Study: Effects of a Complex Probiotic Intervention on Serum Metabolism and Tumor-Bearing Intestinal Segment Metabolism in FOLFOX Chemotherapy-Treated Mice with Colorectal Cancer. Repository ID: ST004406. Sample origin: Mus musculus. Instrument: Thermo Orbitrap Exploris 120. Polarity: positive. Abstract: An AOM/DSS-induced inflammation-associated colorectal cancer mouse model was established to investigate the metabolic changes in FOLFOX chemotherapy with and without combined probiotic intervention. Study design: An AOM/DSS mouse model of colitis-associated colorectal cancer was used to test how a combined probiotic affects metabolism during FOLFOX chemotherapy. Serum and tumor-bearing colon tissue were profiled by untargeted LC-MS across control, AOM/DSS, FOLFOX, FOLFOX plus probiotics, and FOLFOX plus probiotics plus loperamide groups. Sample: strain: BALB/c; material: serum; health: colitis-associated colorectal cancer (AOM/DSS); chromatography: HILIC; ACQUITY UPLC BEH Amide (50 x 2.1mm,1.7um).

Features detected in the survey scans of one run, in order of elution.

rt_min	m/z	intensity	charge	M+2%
2.98	162.112	9.9e5	-	-
2.98	130.097	7.9e5	-	-
2.98	196.023	3.1e5	-	-
2.98	356.147	2.6e5	-	-
2.98	216.054	2.5e5	-	-
2.98	72.084	1.7e5	-	-
2.98	497.320	1.7e5	-	-
2.98	232.154	1.5e5	-	-
2.98	126.990	1.3e5	-	-
2.98	213.063	1.3e5	-	-
2.98	180.978	1.2e5	-	-
2.98	473.136	1.2e5	-	-
2.98	116.986	1.1e5	-	-
2.98	309.138	1.1e5	-	-
2.98	172.097	9.4e4	-	-
2.98	225.207	9.3e4	-	-
2.98	141.005	9.1e4	-	-
2.98	228.196	9.1e4	-	-
2.98	308.101	8.9e4	-	-
2.98	182.032	8.4e4	-	-
2.98	279.093	8.4e4	-	-
2.98	337.143	8.1e4	-	-
2.98	203.150	7.6e4	-	-
2.98	179.118	7.2e4	-	-
2.98	614.484	6.9e4	-	-
2.98	175.985	6.4e4	-	-
2.99	293.063	1.7e6	-	-
2.99	144.102	1.1e6	-	-
2.99	375.099	8.7e5	1	-
2.99	106.086	7.7e5	-	-
2.99	446.136	4.1e5	1	-
2.99	402.098	2.9e5	-	-
2.99	199.059	2.2e5	-	-
2.99	380.256	2.2e5	-	-
2.99	304.061	1.9e5	-	-
2.99	197.140	1.2e5	-	-
2.99	200.068	1.2e5	-	-
2.99	517.174	9.5e4	-	-
2.99	331.061	8.7e4	-	-
3.00	241.155	1.5e6	-	-
